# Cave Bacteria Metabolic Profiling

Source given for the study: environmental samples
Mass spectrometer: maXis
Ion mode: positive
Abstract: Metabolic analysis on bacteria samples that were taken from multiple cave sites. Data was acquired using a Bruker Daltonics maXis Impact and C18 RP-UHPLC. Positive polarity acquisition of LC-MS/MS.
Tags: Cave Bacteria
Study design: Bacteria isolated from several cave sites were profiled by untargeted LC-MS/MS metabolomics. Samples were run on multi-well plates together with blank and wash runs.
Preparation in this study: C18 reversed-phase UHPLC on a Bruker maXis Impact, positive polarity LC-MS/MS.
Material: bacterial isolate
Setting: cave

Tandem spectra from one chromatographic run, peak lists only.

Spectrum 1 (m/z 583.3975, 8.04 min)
86.065: 2
184.891: 2
233.177: 2
256.154: 2
279.134: 2
307.223: 2
331.200: 2
389.251: 3
447.289: 6
448.307: 2
503.322: 2
505.335: 2
580.355: 2
583.398: 100

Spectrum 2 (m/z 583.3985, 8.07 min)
87.049: 1
89.064: 1
117.090: 2
133.089: 2
254.100: 2
331.212: 1
371.235: 3
385.175: 1
390.258: 2
447.297: 3
448.293: 1
505.339: 2
506.356: 1
583.399: 100

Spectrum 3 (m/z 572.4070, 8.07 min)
117.091: 32
157.124: 20
175.135: 21
313.202: 52
331.211: 57
371.240: 19
389.256: 89
390.260: 35
447.297: 100
505.339: 55
563.381: 51
564.391: 29
569.321: 44
570.331: 21

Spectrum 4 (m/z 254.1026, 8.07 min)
79.057: 34
87.047: 100
88.076: 38
92.052: 28
117.958: 28
120.084: 49
121.086: 51
133.981: 32
139.076: 30
169.109: 33
172.099: 76
173.096: 46
196.116: 36
197.118: 31

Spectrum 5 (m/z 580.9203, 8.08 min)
117.092: 34
233.177: 41
290.178: 32
313.199: 59
331.211: 54
349.237: 28
371.229: 63
389.255: 77
447.299: 100
448.300: 39
505.338: 67
506.344: 31
563.388: 38
579.366: 48

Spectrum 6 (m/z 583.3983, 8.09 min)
117.092: 1
175.131: 2
177.114: 2
211.099: 2
255.159: 1
331.215: 1
371.237: 2
389.251: 1
445.282: 1
447.302: 2
487.329: 1
563.389: 2
574.872: 1
583.399: 100

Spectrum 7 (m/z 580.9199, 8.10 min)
117.090: 73
175.138: 59
177.115: 50
211.101: 59
313.206: 64
329.203: 51
331.215: 86
389.255: 88
390.256: 65
447.299: 100
448.304: 70
503.314: 48
505.343: 79
563.386: 91

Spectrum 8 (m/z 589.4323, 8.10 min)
83.058: 4
175.042: 4
184.885: 4
252.064: 4
253.075: 4
264.157: 4
289.173: 4
301.137: 4
328.312: 4
373.255: 4
379.193: 4
464.182: 4
585.900: 7
589.435: 100

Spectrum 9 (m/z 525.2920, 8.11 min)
109.102: 7
137.097: 8
184.892: 10
194.087: 6
240.083: 6
250.133: 6
290.182: 6
295.150: 9
344.971: 6
361.044: 6
383.891: 7
423.135: 6
523.276: 9
525.294: 100

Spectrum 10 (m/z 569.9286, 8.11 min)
117.091: 34
175.136: 25
233.173: 13
273.164: 13
313.201: 32
331.212: 25
371.242: 17
389.254: 98
445.275: 16
447.298: 65
448.304: 15
505.339: 100
545.369: 31
563.382: 33

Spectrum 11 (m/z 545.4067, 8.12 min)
83.085: 3
153.051: 5
172.104: 3
173.108: 4
178.881: 4
184.894: 8
185.080: 5
187.147: 4
216.070: 4
229.133: 4
345.240: 4
366.051: 3
512.064: 3
545.407: 100

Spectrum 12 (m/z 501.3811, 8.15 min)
172.098: 7
184.069: 3
184.890: 4
189.955: 3
193.047: 3
200.093: 3
206.881: 4
330.255: 3
366.229: 3
369.084: 3
454.269: 3
456.670: 4
499.268: 4
501.381: 100

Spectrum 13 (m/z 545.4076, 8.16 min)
148.984: 11
152.054: 9
164.932: 10
175.131: 10
212.079: 9
229.157: 9
279.194: 10
283.263: 10
301.137: 11
307.213: 9
340.231: 11
380.242: 10
542.284: 10
545.409: 100

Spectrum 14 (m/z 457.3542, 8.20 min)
98.920: 8
131.088: 7
139.026: 8
169.110: 7
170.057: 7
172.099: 11
231.096: 7
231.120: 6
251.130: 8
295.122: 6
309.181: 7
367.870: 7
439.202: 7
457.353: 100

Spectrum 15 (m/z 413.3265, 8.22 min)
121.104: 6
139.085: 6
147.075: 11
165.170: 7
172.092: 7
217.114: 7
239.083: 7
245.224: 6
277.105: 7
317.205: 7
327.081: 7
327.774: 6
397.270: 7
413.325: 100

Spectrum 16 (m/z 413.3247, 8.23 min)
80.952: 10
110.105: 9
125.061: 9
133.100: 9
168.053: 9
212.100: 9
235.042: 9
302.831: 9
321.838: 9
333.808: 9
358.370: 10
377.305: 9
411.303: 12
413.325: 100

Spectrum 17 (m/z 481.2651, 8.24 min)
163.010: 7
184.889: 10
213.163: 6
214.961: 6
254.098: 8
269.074: 6
321.179: 6
343.223: 11
346.278: 7
421.284: 7
439.102: 6
472.431: 6
479.304: 6
481.267: 100

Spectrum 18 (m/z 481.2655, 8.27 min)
87.058: 6
93.070: 6
95.050: 6
172.100: 12
200.101: 7
202.994: 6
205.021: 6
285.034: 5
299.241: 7
343.225: 10
379.235: 6
479.295: 10
479.427: 7
481.267: 100

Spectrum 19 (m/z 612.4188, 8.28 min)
86.100: 4
159.088: 3
175.132: 4
210.079: 6
232.131: 3
297.830: 3
315.028: 3
331.211: 3
389.258: 5
447.288: 5
505.335: 4
507.330: 4
603.404: 3
612.419: 100

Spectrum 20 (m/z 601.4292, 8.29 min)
117.092: 28
175.137: 23
215.165: 20
233.175: 31
313.203: 36
331.215: 31
371.240: 43
389.257: 100
447.295: 84
448.302: 32
505.342: 67
506.343: 59
561.373: 20
563.382: 40

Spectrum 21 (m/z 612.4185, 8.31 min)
117.092: 2
175.132: 1
186.124: 1
237.810: 1
313.203: 2
389.257: 2
390.251: 2
447.295: 4
448.300: 1
505.341: 2
545.379: 1
561.354: 2
563.384: 2
612.419: 100

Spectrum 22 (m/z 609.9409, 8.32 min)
117.090: 51
175.138: 32
212.091: 35
233.175: 44
331.210: 53
371.243: 30
387.236: 33
389.253: 100
391.256: 30
447.297: 89
503.327: 27
505.336: 59
506.337: 30
565.378: 31

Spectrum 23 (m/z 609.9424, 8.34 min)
117.095: 51
175.135: 66
215.152: 32
255.160: 26
285.810: 25
331.210: 53
331.261: 39
389.260: 100
390.256: 32
447.297: 79
448.305: 24
505.343: 50
550.356: 23
563.393: 58

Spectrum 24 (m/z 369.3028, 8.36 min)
107.048: 10
108.052: 17
136.121: 7
171.124: 9
182.096: 12
184.893: 9
208.029: 8
220.898: 9
269.224: 9
318.677: 8
324.211: 9
361.101: 8
367.194: 13
369.303: 100

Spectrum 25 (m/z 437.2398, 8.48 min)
126.095: 6
158.083: 6
167.092: 5
171.005: 5
184.894: 9
185.896: 10
223.129: 6
226.972: 5
305.172: 6
379.252: 5
389.298: 6
428.802: 6
435.284: 6
437.240: 100

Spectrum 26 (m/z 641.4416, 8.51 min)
99.087: 4
117.094: 7
163.115: 4
175.130: 3
186.132: 4
275.072: 3
284.820: 4
287.827: 3
308.186: 3
346.801: 3
389.252: 5
390.149: 3
390.251: 4
641.442: 100

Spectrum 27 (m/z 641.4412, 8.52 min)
135.112: 2
172.095: 2
175.133: 4
178.124: 2
320.862: 2
371.240: 3
389.256: 3
446.717: 2
447.294: 4
448.303: 2
505.340: 3
633.592: 2
635.721: 2
641.440: 100

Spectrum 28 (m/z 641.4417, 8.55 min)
117.093: 2
175.132: 1
206.144: 1
284.820: 1
372.272: 2
389.254: 3
429.288: 2
447.104: 2
447.298: 3
486.022: 1
505.341: 3
563.390: 1
583.545: 1
641.441: 100

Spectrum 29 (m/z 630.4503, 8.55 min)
117.091: 46
175.135: 26
184.891: 26
233.175: 31
313.204: 26
331.209: 62
371.244: 41
389.255: 76
445.281: 25
447.297: 100
448.295: 36
505.341: 95
563.382: 33
621.421: 34

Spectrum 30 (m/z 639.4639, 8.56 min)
117.092: 100
157.099: 35
175.136: 43
184.890: 47
331.214: 44
390.267: 47
391.256: 36
447.294: 95
503.319: 42
505.342: 65
506.343: 34
563.376: 84
564.389: 76
621.431: 87

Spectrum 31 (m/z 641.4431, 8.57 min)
117.092: 1
175.134: 2
313.200: 1
314.202: 1
331.215: 1
389.258: 3
447.298: 4
448.296: 2
505.338: 2
507.340: 1
563.385: 1
621.423: 2
639.816: 1
641.443: 100

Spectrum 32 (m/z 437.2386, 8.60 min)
130.086: 6
144.080: 8
166.091: 7
172.103: 9
175.068: 6
184.895: 11
198.116: 6
209.040: 6
215.067: 6
224.130: 6
394.266: 6
408.978: 7
435.297: 7
437.242: 100

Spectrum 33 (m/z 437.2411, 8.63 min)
130.083: 9
149.134: 8
184.895: 20
195.178: 9
220.969: 9
252.878: 8
254.104: 8
263.205: 10
318.851: 11
329.148: 8
333.178: 9
372.856: 10
435.230: 9
437.240: 100

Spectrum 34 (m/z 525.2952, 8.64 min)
107.971: 9
150.097: 7
233.116: 6
236.131: 6
247.133: 6
253.151: 6
264.122: 13
265.137: 7
267.115: 7
289.201: 6
301.212: 6
330.701: 6
359.241: 10
525.294: 100

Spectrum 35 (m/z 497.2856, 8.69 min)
95.077: 5
151.151: 7
184.889: 6
204.865: 5
245.944: 5
256.941: 5
279.926: 5
335.219: 6
385.167: 7
387.232: 5
441.221: 32
442.227: 7
495.241: 8
497.284: 100

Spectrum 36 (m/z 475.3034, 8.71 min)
161.135: 4
251.050: 100
252.055: 28
307.113: 97
308.121: 17
309.129: 4
363.177: 88
364.178: 19
365.179: 6
419.240: 10
420.247: 4
473.364: 5

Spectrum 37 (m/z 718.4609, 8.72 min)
162.908: 7
184.891: 11
242.156: 7
288.162: 7
486.289: 14
487.291: 9
519.272: 13
520.284: 8
546.307: 9
547.320: 7
598.417: 9
658.440: 22
659.438: 13
718.459: 100

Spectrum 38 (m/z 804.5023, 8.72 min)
162.071: 11
186.205: 11
229.158: 12
284.826: 12
287.807: 11
295.137: 11
389.262: 11
519.268: 14
631.404: 11
632.350: 14
632.404: 11
743.476: 15
748.455: 12
804.498: 100

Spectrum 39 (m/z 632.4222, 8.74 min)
117.093: 13
184.889: 11
255.157: 12
389.250: 11
408.158: 11
447.298: 13
460.274: 22
461.273: 13
463.243: 11
506.347: 13
520.284: 12
572.398: 17
630.409: 12
632.425: 100

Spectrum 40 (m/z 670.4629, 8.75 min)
102.074: 3
172.102: 3
215.148: 3
222.093: 3
242.844: 3
267.184: 3
270.717: 3
279.148: 3
367.270: 3
388.253: 4
389.252: 5
506.252: 3
563.393: 5
670.463: 100

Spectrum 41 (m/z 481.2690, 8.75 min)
89.062: 4
109.108: 4
135.119: 4
141.132: 4
167.063: 5
172.100: 5
184.896: 4
185.127: 5
221.007: 5
344.235: 6
421.369: 5
423.181: 5
432.302: 4
481.267: 100

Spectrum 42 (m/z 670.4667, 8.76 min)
172.100: 5
175.139: 3
208.191: 2
389.260: 3
390.255: 3
421.261: 2
447.296: 4
497.288: 3
505.336: 2
621.418: 3
667.406: 3
667.438: 3
668.601: 3
670.464: 100

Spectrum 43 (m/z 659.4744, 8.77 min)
117.092: 51
136.066: 26
175.138: 35
186.129: 26
313.205: 42
389.256: 61
390.263: 27
447.300: 100
448.307: 33
505.339: 84
561.372: 48
563.386: 45
621.432: 55
622.435: 25

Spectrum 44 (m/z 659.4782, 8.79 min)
99.084: 25
117.094: 53
175.138: 42
233.177: 33
255.158: 25
331.212: 31
371.252: 35
389.259: 84
447.301: 100
448.302: 31
505.342: 64
506.349: 37
563.393: 44
621.427: 64

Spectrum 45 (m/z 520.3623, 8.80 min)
105.038: 36
172.103: 54
186.920: 42
187.075: 32
220.096: 37
251.051: 58
301.145: 34
307.114: 61
308.116: 42
362.196: 69
363.176: 100
364.179: 52
366.192: 36
418.262: 36

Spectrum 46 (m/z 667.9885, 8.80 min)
117.093: 93
162.910: 24
173.107: 24
186.129: 27
273.174: 30
313.205: 25
331.210: 33
389.256: 100
447.301: 39
505.340: 63
506.353: 26
545.376: 27
563.380: 33
621.423: 42

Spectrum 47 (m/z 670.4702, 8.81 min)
117.095: 1
175.137: 1
255.165: 1
284.818: 1
331.219: 1
389.257: 3
421.268: 1
447.296: 3
505.342: 2
506.349: 1
563.390: 1
621.436: 2
667.423: 1
670.470: 100

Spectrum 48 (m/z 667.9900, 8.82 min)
117.095: 64
175.135: 71
233.124: 39
233.179: 47
255.178: 42
331.214: 74
389.259: 100
390.261: 42
447.303: 70
449.300: 45
497.290: 46
505.349: 47
563.391: 82
564.384: 51

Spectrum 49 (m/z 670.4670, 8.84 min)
117.093: 2
157.122: 1
186.126: 2
233.185: 1
273.173: 1
332.219: 1
389.259: 4
447.307: 3
487.328: 1
505.348: 1
507.353: 1
563.383: 3
621.419: 2
670.467: 100

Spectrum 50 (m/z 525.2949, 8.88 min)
184.892: 15
190.901: 5
237.119: 5
246.073: 9
252.876: 7
255.138: 6
280.120: 5
288.144: 5
292.204: 6
396.200: 6
522.349: 5
522.604: 5
523.287: 5
525.296: 100

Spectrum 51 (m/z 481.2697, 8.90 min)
109.100: 6
119.086: 5
165.096: 5
172.103: 5
172.127: 5
226.048: 6
241.881: 5
242.852: 6
259.119: 5
433.334: 5
435.036: 5
437.341: 5
479.262: 6
481.268: 100

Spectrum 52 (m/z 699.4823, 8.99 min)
170.965: 2
172.098: 3
184.896: 3
186.142: 3
284.822: 3
347.795: 3
371.237: 4
389.256: 5
447.292: 5
505.343: 3
547.287: 3
679.472: 3
697.495: 3
699.484: 100

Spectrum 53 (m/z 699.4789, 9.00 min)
117.093: 2
184.887: 2
186.128: 2
197.132: 2
222.115: 2
275.871: 2
311.303: 2
348.188: 2
389.255: 4
447.297: 4
505.336: 2
514.705: 2
563.378: 3
699.479: 100

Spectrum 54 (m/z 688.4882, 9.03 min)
115.078: 33
117.092: 77
175.131: 40
371.239: 22
389.254: 62
390.253: 25
447.294: 100
448.292: 29
503.318: 27
505.334: 57
563.375: 40
621.420: 31
622.425: 23
679.457: 44

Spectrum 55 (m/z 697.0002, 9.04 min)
117.092: 47
175.130: 50
184.889: 36
233.174: 75
331.205: 58
371.242: 50
389.251: 99
429.278: 41
447.293: 100
505.338: 46
525.282: 41
563.380: 83
621.421: 78
622.425: 48

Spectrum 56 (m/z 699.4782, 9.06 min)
117.093: 2
186.125: 2
331.220: 2
389.249: 2
429.294: 2
447.293: 3
448.300: 2
503.317: 1
505.337: 3
506.338: 2
563.378: 2
564.381: 1
621.407: 2
699.477: 100

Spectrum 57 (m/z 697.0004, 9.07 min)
117.090: 62
175.135: 44
233.182: 47
331.211: 69
346.790: 56
389.249: 75
429.280: 46
447.295: 93
505.337: 100
506.344: 40
525.289: 51
565.388: 42
621.419: 48
679.457: 64

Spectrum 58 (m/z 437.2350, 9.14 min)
135.113: 9
160.912: 9
172.103: 9
178.170: 11
184.883: 11
194.828: 8
195.189: 8
252.879: 9
254.107: 8
388.324: 10
389.301: 8
427.998: 8
435.217: 8
437.235: 100

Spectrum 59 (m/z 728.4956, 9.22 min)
172.101: 5
233.174: 4
251.083: 4
329.937: 3
352.804: 4
389.150: 4
448.293: 6
505.338: 5
563.378: 9
621.420: 4
629.797: 4
661.443: 4
679.465: 4
728.495: 100

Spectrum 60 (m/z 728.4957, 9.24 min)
87.046: 2
117.089: 2
184.887: 3
206.147: 2
284.814: 4
291.218: 3
313.199: 4
448.293: 2
505.326: 3
540.802: 2
561.371: 2
621.403: 2
685.439: 3
728.494: 100

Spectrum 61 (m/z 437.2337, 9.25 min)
80.948: 8
167.128: 8
172.095: 8
184.891: 10
187.025: 8
194.074: 8
221.048: 7
252.771: 8
291.130: 8
377.359: 9
391.204: 9
395.283: 8
435.216: 10
437.233: 100

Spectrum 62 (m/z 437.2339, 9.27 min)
101.067: 11
109.067: 8
110.093: 8
135.114: 14
182.153: 8
184.885: 12
244.037: 7
261.736: 7
267.125: 7
267.151: 9
270.312: 13
413.147: 8
435.219: 12
437.235: 100

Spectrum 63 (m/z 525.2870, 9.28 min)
120.985: 7
123.120: 7
158.057: 7
158.973: 7
175.078: 7
184.888: 10
192.141: 6
225.161: 6
268.120: 7
357.156: 7
364.121: 7
495.843: 7
523.315: 7
525.288: 100

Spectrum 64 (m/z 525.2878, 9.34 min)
95.087: 8
109.105: 7
170.047: 7
172.099: 7
186.113: 7
340.022: 7
378.797: 8
431.384: 7
456.762: 7
481.354: 7
522.602: 12
522.705: 7
523.265: 10
525.289: 100

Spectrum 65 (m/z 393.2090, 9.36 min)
85.026: 10
113.100: 12
125.024: 12
139.109: 9
151.037: 9
160.123: 10
179.137: 9
199.108: 9
213.127: 9
236.103: 10
305.189: 9
347.224: 9
391.317: 10
393.210: 100

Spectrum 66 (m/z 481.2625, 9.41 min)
83.087: 8
88.051: 7
110.102: 6
123.117: 8
155.075: 7
189.062: 7
284.815: 8
344.949: 8
359.112: 7
373.351: 7
427.349: 7
479.244: 12
479.328: 7
481.263: 100

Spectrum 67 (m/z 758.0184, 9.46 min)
117.103: 5
158.080: 6
175.130: 4
190.920: 4
389.264: 7
447.304: 6
448.301: 4
554.054: 4
680.450: 4
735.096: 4
755.454: 5
756.336: 4
756.474: 9
758.022: 100

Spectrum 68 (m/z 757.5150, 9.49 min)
113.109: 2
115.075: 2
132.991: 3
184.896: 2
215.148: 2
284.813: 3
447.291: 3
505.336: 3
563.386: 3
621.409: 5
621.418: 4
755.461: 4
756.011: 2
757.515: 100

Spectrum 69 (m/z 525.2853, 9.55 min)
81.071: 10
158.080: 8
184.890: 9
190.899: 18
191.898: 9
210.947: 8
228.138: 8
250.299: 8
287.152: 9
301.146: 8
375.343: 8
495.362: 8
522.604: 9
525.285: 100

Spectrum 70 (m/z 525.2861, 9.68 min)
95.089: 9
137.137: 15
190.903: 15
215.136: 9
216.126: 9
225.223: 9
249.098: 9
263.231: 10
336.082: 9
387.196: 14
478.378: 10
481.388: 12
523.288: 11
525.290: 100

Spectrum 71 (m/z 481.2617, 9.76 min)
97.100: 8
123.118: 8
145.102: 8
150.001: 7
151.147: 8
160.013: 8
165.079: 8
172.097: 9
213.109: 8
237.186: 7
385.388: 7
405.363: 7
441.343: 7
481.265: 100

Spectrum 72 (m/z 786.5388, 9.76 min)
117.090: 5
157.101: 6
157.132: 8
172.097: 6
177.123: 6
259.132: 5
389.259: 9
396.103: 5
410.828: 5
431.063: 5
447.294: 7
505.332: 5
621.416: 7
786.537: 100

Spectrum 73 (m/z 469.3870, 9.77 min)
101.059: 14
123.113: 11
134.105: 12
148.115: 11
148.987: 12
158.081: 12
162.918: 11
165.122: 11
172.098: 25
256.056: 12
270.245: 17
431.379: 13
467.322: 15
469.382: 100

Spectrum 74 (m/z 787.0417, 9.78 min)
117.097: 11
173.094: 9
186.123: 10
235.167: 10
284.817: 16
335.130: 9
381.330: 10
431.349: 9
447.302: 10
593.252: 9
615.727: 9
785.199: 9
785.514: 15
787.043: 100

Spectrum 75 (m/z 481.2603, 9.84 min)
92.061: 7
135.121: 8
170.966: 6
172.096: 10
208.021: 7
251.072: 6
252.064: 7
379.270: 6
402.207: 6
450.455: 7
479.237: 7
479.288: 7
479.361: 7
481.263: 100

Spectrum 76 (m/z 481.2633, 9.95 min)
50.898: 6
121.110: 7
141.937: 10
143.064: 7
143.914: 7
178.170: 8
212.051: 6
255.102: 6
272.115: 6
301.177: 6
303.305: 7
397.353: 7
417.331: 6
481.260: 100

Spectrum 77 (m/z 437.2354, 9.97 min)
95.083: 6
109.100: 6
123.120: 6
147.004: 6
172.100: 10
187.113: 8
190.911: 6
215.256: 7
248.272: 7
267.109: 9
268.114: 7
373.039: 6
419.390: 9
437.235: 100

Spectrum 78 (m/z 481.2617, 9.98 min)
87.046: 8
97.100: 6
121.108: 7
173.109: 8
175.150: 6
184.892: 5
240.081: 7
240.204: 6
243.084: 6
417.415: 7
419.438: 6
442.299: 6
479.269: 5
481.263: 100

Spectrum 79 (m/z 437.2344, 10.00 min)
80.003: 6
83.088: 6
97.100: 7
121.110: 6
140.020: 6
186.112: 8
211.994: 6
221.191: 6
228.130: 6
268.115: 13
385.267: 6
410.691: 6
435.228: 6
437.236: 100

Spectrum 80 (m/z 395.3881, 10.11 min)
93.072: 12
107.051: 15
119.088: 13
121.101: 21
134.095: 35
153.130: 12
163.151: 12
201.129: 15
254.110: 11
282.215: 13
322.253: 55
323.257: 21
353.152: 12
393.208: 100

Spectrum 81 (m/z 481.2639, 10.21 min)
81.070: 10
94.076: 10
96.087: 7
109.099: 8
172.099: 8
177.052: 9
187.028: 7
193.153: 8
292.204: 7
377.121: 8
382.852: 8
442.672: 8
479.292: 8
481.262: 100

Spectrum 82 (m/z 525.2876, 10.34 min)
93.071: 8
205.192: 7
213.068: 7
237.109: 7
251.162: 8
254.091: 9
294.191: 8
301.153: 8
343.064: 9
378.407: 8
463.453: 8
497.043: 8
523.275: 11
525.286: 100

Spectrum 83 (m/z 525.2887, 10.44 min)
87.044: 12
90.973: 11
97.100: 11
172.098: 12
190.901: 14
211.146: 13
213.158: 11
338.218: 11
434.773: 11
464.146: 13
489.304: 12
512.090: 12
522.261: 13
525.285: 100

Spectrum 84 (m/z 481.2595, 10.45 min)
56.029: 7
98.070: 9
101.060: 13
145.020: 7
161.095: 9
198.087: 7
254.087: 7
281.157: 8
307.020: 7
343.212: 7
346.331: 7
417.391: 8
422.311: 8
481.259: 100

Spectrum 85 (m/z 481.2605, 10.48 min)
84.088: 9
93.074: 12
98.899: 11
122.103: 8
172.097: 11
185.000: 9
254.101: 9
254.145: 9
269.169: 11
308.996: 9
315.203: 17
337.016: 8
479.268: 8
481.260: 100

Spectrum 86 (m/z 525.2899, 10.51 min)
140.996: 9
151.140: 8
157.027: 9
170.086: 10
191.904: 8
255.106: 9
293.146: 10
301.047: 11
357.161: 10
437.896: 9
522.208: 8
523.276: 16
523.399: 11
525.290: 100

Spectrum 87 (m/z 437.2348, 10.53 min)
132.091: 17
160.038: 17
170.000: 15
172.097: 21
186.112: 37
256.085: 16
261.177: 15
283.268: 17
303.112: 15
324.236: 21
325.250: 17
419.397: 16
435.171: 20
437.236: 100

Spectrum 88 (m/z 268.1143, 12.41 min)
87.044: 20
101.060: 100
102.063: 11
111.925: 9
113.985: 12
117.954: 8
145.019: 9
148.078: 9
157.973: 9
170.093: 9
172.095: 9
186.111: 24
187.116: 9
225.152: 12
